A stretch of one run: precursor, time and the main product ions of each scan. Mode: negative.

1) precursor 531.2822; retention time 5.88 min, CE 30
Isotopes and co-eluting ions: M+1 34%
Mz = [249.1868]
rel = [100]

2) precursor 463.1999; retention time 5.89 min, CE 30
Mz = [177.0404, 300.0285, 194.9940, 256.9975, 463.2044]
rel = [100, 61, 43, 31, 27]

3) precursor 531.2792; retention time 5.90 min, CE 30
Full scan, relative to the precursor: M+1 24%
Mz = [249.1855, 253.0912]
rel = [100, 20]

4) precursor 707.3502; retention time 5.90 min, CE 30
Mz = [397.1332, 263.2029, 345.4591]
rel = [100, 63, 26]

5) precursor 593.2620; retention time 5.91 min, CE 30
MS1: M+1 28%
Mz = [593.2649, 225.0045, 299.0431]
rel = [100, 16, 12]

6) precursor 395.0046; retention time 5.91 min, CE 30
Mz = [165.0161, 315.0527]
rel = [100, 81]

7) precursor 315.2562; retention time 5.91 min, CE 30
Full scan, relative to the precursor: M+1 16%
Mz = [313.2407, 315.2538]
rel = [100, 64]

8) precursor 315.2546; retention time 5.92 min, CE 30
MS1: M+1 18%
Mz = [315.2558, 313.2352, 141.1265]
rel = [100, 91, 83]

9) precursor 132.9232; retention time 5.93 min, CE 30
Mz = [100.9319]
rel = [100]

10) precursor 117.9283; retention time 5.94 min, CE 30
Mz = [100.9258]
rel = [100]

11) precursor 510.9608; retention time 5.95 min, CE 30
Mz = [431.0026]
rel = [100]

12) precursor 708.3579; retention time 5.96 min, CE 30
Mz = [398.1381, 263.2008, 131.4727]
rel = [100, 69, 35]

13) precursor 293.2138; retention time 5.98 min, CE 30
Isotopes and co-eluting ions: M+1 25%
Mz = [165.6255]
rel = [100]

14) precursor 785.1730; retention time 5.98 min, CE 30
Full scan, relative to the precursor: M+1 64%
Mz = [209.0462, 401.0931]
rel = [100, 34]

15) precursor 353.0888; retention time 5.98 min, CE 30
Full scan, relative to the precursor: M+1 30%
Mz = [191.0561]
rel = [100]

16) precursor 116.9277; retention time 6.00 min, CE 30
Mz = [100.9258]
rel = [100]

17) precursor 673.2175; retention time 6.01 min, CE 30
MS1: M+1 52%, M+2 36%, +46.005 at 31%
Mz = [673.2172, 569.1722]
rel = [100, 35]

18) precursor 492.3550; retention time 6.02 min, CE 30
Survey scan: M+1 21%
Mz = [255.2335]
rel = [100]

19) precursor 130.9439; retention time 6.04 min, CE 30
Mz = [100.9349]
rel = [100]

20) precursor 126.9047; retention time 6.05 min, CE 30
Mz = [126.9038]
rel = [100]

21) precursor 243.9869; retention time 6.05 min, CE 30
Mz = [227.0323]
rel = [100]

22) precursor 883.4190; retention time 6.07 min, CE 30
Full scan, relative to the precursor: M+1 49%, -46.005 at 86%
Mz = [559.1877, 837.4164, 577.1961, 179.0569]
rel = [100, 55, 33, 11]

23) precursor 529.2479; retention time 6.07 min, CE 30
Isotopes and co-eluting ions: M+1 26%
Mz = [461.2566, 429.2316, 175.0381]
rel = [100, 15, 8]

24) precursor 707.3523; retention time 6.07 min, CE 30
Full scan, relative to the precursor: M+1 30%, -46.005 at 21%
Mz = [397.1337, 263.1999, 415.1440]
rel = [100, 28, 18]

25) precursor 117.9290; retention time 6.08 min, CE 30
Mz = [100.9268, 101.9254]
rel = [100, 52]

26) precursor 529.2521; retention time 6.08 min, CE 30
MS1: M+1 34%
Mz = [461.2562, 135.0462, 175.0400, 462.2997]
rel = [100, 8, 5, 5]

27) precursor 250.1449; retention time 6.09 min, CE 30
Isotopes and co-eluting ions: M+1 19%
Mz = [250.1445]
rel = [100]

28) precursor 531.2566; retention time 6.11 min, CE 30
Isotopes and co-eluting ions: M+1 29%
Mz = [463.2708, 431.2459, 461.2569, 249.1853]
rel = [100, 21, 19, 11]

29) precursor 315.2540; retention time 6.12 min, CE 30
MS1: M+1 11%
Mz = [297.2436]
rel = [100]

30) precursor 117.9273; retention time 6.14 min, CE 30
Mz = [100.9258]
rel = [100]

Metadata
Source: Ipomoea batatas
MS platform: Shimadzu LCMS-9030
Preparation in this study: Leaves ground in liquid nitrogen, extracted with 80% ice-cold methanol, sonicated, centrifuged, filtered (0.22 µm). Reversed-phase C18 UHPLC, Shimadzu LCMS-9030 qTOF, negative mode.
Sample: strain: Atacama; material: leaves; method: reversed-phase C18, negative mode, Shimadzu LCMS-9030 qTOF; extract: 80% methanol; number: 1
Dataset: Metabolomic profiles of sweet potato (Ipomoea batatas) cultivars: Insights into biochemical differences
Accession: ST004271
